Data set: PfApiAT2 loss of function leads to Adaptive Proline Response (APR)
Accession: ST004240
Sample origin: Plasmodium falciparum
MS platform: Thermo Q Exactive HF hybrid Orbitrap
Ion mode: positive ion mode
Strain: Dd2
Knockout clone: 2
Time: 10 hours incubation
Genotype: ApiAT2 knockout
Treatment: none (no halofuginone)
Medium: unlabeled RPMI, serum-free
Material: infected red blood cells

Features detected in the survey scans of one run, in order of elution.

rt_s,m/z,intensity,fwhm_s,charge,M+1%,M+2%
340,782.495,2.8e5,5,-,-,-
340,337.273,2.8e5,3,-,-,-
341,186.211,1.1e6,8,-,-,-
341,754.535,3.9e5,3,1,45,-
341,798.526,3.6e5,4,1,48,-
341,362.341,4.1e5,4,-,-,-
341,384.114,3.6e5,7,-,-,-
342,124.087,2.0e6,5,-,-,-
342,328.321,1.2e6,6,1,20,-
342,784.511,9.5e5,5,1,45,-
342,187.218,6.3e5,3,-,-,-
342,758.566,3.6e5,3,1,56,-
342,736.547,3.4e5,2,-,-,-
342,326.305,3.2e5,6,-,-,-
342,349.292,3.2e5,10,-,-,-
342,756.550,3.0e5,3,-,-,-
342,786.526,1.8e6,5,-,-,-
342,789.545,1.7e6,7,-,-,-
342,314.305,1.0e6,7,-,-,-
342,774.525,3.2e5,6,1,50,-
342,734.530,2.7e5,5,1,42,-
343,571.930,2.6e5,4,2,46,-
343,256.299,5.1e5,10,-,-,-
343,86.096,3.0e5,3,-,-,-
343,788.542,3.7e6,7,-,-,-
343,733.556,1.0e6,3,-,-,-
343,617.179,9.4e5,9,-,-,-
343,787.530,8.6e5,5,-,-,-
343,409.409,8.1e5,2,-,-,-
343,760.582,4.5e5,3,1,60,-
344,141.958,1.5e6,1,-,-,-
344,182.985,1.2e6,1,-,-,-
344,583.324,6.8e5,3,1,26,-
344,98.512,6.1e5,1,-,-,-
344,172.956,5.7e5,2,-,-,-
344,159.969,4.0e5,1,-,-,-
344,603.534,3.2e5,5,1,45,-
344,146.081,3.1e5,6,-,-,-
344,110.020,3.1e5,2,-,-,-
344,113.964,3.0e5,2,-,-,-
344,184.986,2.6e5,1,-,-,-
344,186.228,1.2e6,7,-,-,-
344,732.552,2.0e6,3,-,-,-
344,790.556,1.1e6,7,1,41,-
344,730.537,5.9e5,3,1,41,-
344,314.341,4.3e5,6,-,-,-
344,571.428,4.0e5,3,-,-,-
344,734.559,2.9e5,3,-,-,-
344,386.399,2.6e5,5,-,-,-
344,214.085,4.9e5,2,-,-,-
344,214.081,2.9e5,7,-,-,-
345,581.307,2.7e5,3,-,-,-
345,187.218,9.2e5,6,1,19,-
345,83.576,6.1e5,5,-,-,-
345,762.526,8.3e5,6,1,55,-
345,760.511,6.4e5,5,1,50,-
345,621.415,3.0e5,5,-,-,-
346,359.305,2.8e5,3,-,-,-
346,408.415,4.6e5,5,-,-,-
347,86.095,3.9e5,3,-,-,-
347,187.221,3.8e5,5,-,-,-
347,302.296,3.6e5,5,-,-,-
347,278.284,3.2e5,4,-,-,-
347,615.178,3.5e6,4,-,-,-
347,616.177,2.3e6,7,-,-,-
347,348.289,1.2e6,9,-,-,-
347,286.310,8.4e5,5,1,19,-
347,350.305,6.6e5,11,-,-,-
347,271.318,5.4e5,4,-,-,-
347,284.314,4.4e5,12,-,-,-
347,416.373,4.1e5,6,-,-,-
347,428.373,4.0e5,5,-,-,-
347,372.346,3.9e5,6,-,-,-
347,588.509,2.7e5,5,-,-,-
347,130.159,3.0e6,2,-,-,-
347,407.412,1.9e6,5,-,-,-
347,555.292,4.0e5,3,-,-,-
348,334.331,5.1e5,5,-,-,-
348,270.315,2.3e6,5,-,-,-
348,264.268,4.2e5,5,-,-,-
348,228.268,2.6e6,6,1,17,-
348,244.263,6.9e5,10,-,-,-
348,284.347,4.0e5,7,-,-,-
348,286.273,2.8e5,4,-,-,-
349,108.081,7.6e5,37,-,-,-
349,124.087,2.7e6,2,-,-,-
349,289.292,1.6e6,11,-,-,-
349,326.378,8.9e5,4,-,-,-
349,317.156,3.1e5,3,-,-,-
349,112.051,2.7e5,5,-,-,-
349,316.320,2.2e6,11,-,-,-
349,340.393,1.1e6,5,1,33,-
350,330.300,6.1e5,7,1,20,-
350,141.958,8.4e5,1,-,-,-
350,182.985,7.8e5,1,-,-,-
350,317.324,4.3e5,11,-,-,-
350,372.243,4.2e5,4,1,24,-
350,159.969,3.3e5,1,-,-,-
351,286.337,1.2e6,10,-,-,-
351,250.252,2.8e5,5,-,-,-
351,330.336,4.0e6,5,-,-,-
351,358.227,3.4e5,4,1,30,-
351,118.065,8.8e5,36,-,-,-
351,87.055,3.0e5,18,-,-,-
352,102.128,1.2e6,19,-,-,-
352,312.362,7.7e5,5,1,24,-
352,593.441,4.5e5,3,2,86,-
352,272.294,3.3e5,10,1,27,-
352,200.237,2.0e6,5,-,-,-
352,331.339,9.3e5,5,1,16,-
352,617.178,1.1e6,2,1,26,-
352,697.209,8.3e5,2,1,32,23
352,152.056,6.7e5,1,-,-,-
352,245.186,4.9e5,6,-,-,-
352,137.045,4.2e5,2,-,-,-
352,760.582,3.0e5,3,1,44,-
352,669.179,2.6e5,2,-,-,-
352,768.551,2.6e5,3,-,-,-
352,711.200,2.6e5,4,-,-,-
352,124.087,2.6e6,5,-,-,-
353,201.240,2.9e5,5,-,-,-
353,302.305,3.4e6,6,1,21,-
353,230.193,5.4e5,6,-,-,-
353,236.237,5.2e5,4,1,26,-
353,298.346,4.9e5,5,1,28,-
354,349.292,2.6e5,6,-,-,-
354,198.128,2.6e6,5,1,13,-
354,388.253,1.1e6,6,1,20,-
354,187.218,7.8e5,2,-,-,-
354,103.956,7.0e5,3,-,-,-
354,123.964,4.2e5,4,-,-,-
354,353.935,3.6e5,4,-,-,-
354,105.954,3.3e5,3,-,-,-
354,121.966,7.7e5,4,-,-,-
354,608.392,5.5e5,3,1,33,-
354,86.095,4.7e5,2,-,-,-
355,402.393,1.7e6,4,1,26,-
355,393.209,3.6e5,4,-,-,-
355,334.250,3.2e5,4,-,-,-
355,407.412,3.1e6,3,1,27,33
355,616.175,2.4e6,1,1,41,-
355,228.196,3.9e5,3,-,-,-
355,621.415,3.7e5,7,-,-,-
355,86.096,4.7e5,3,-,-,-
356,435.443,3.2e5,4,-,-,-
356,185.934,2.8e5,7,-,-,-
356,187.219,1.1e6,4,1,16,-
356,141.958,1.9e6,2,-,-,-
356,182.985,1.8e6,2,-,-,-
356,159.969,7.3e5,2,-,-,-
356,172.956,5.9e5,1,-,-,-
356,98.512,4.2e5,1,-,-,-
356,184.986,4.2e5,2,-,-,-
356,131.930,3.7e5,1,-,-,-
357,222.221,5.8e5,5,-,-,-
357,402.357,2.8e6,5,1,25,-
357,463.475,4.0e5,3,-,-,-
357,231.170,6.0e5,7,-,-,-
357,278.247,4.0e5,5,-,-,-
358,231.143,3.1e5,10,-,-,-
358,367.237,4.0e5,5,-,-,-
358,284.343,3.1e5,4,-,-,-
358,746.568,5.3e5,3,1,58,-
358,558.318,3.8e5,3,1,45,-
359,217.154,2.7e6,5,-,-,-
359,615.454,5.4e5,3,-,-,-
359,284.347,3.7e5,3,-,-,-
359,554.286,2.8e5,2,-,-,-
359,187.219,6.5e5,1,-,-,-
359,266.074,6.3e5,5,-,-,-
359,556.302,3.0e5,3,1,33,-
359,274.274,5.7e5,5,-,-,-
359,200.201,5.1e5,13,-,-,-
360,244.092,8.3e5,4,1,11,-
360,303.141,6.1e5,4,1,15,-
360,615.955,3.4e5,4,-,-,-
360,218.158,3.3e5,4,-,-,-
360,208.206,3.7e5,5,-,-,-
360,159.969,2.8e5,2,-,-,-
360,130.153,9.1e5,2,-,-,-
360,374.326,3.4e5,4,1,31,-
360,256.299,9.4e5,4,-,-,-
360,530.287,9.4e5,3,1,31,-
361,102.128,1.6e6,6,-,-,-
361,130.154,1.1e6,2,-,-,-
361,187.218,5.3e5,4,-,-,-
361,182.190,5.0e5,7,-,-,-
361,180.102,2.8e5,4,-,-,-
362,218.190,8.2e5,5,1,21,-
362,218.211,4.5e5,9,-,-,-
362,508.303,2.7e5,3,-,-,-
362,130.154,1.7e6,2,1,6,-
362,130.163,1.5e6,4,-,-,-
362,130.149,3.0e5,3,-,-,-
362,130.166,7.3e5,7,-,-,-
362,565.353,4.4e5,7,1,31,-
363,353.222,4.6e5,5,1,36,-
363,107.070,3.6e5,110,-,-,-
363,509.291,7.4e5,5,-,-,-
363,244.104,5.4e5,4,-,-,-
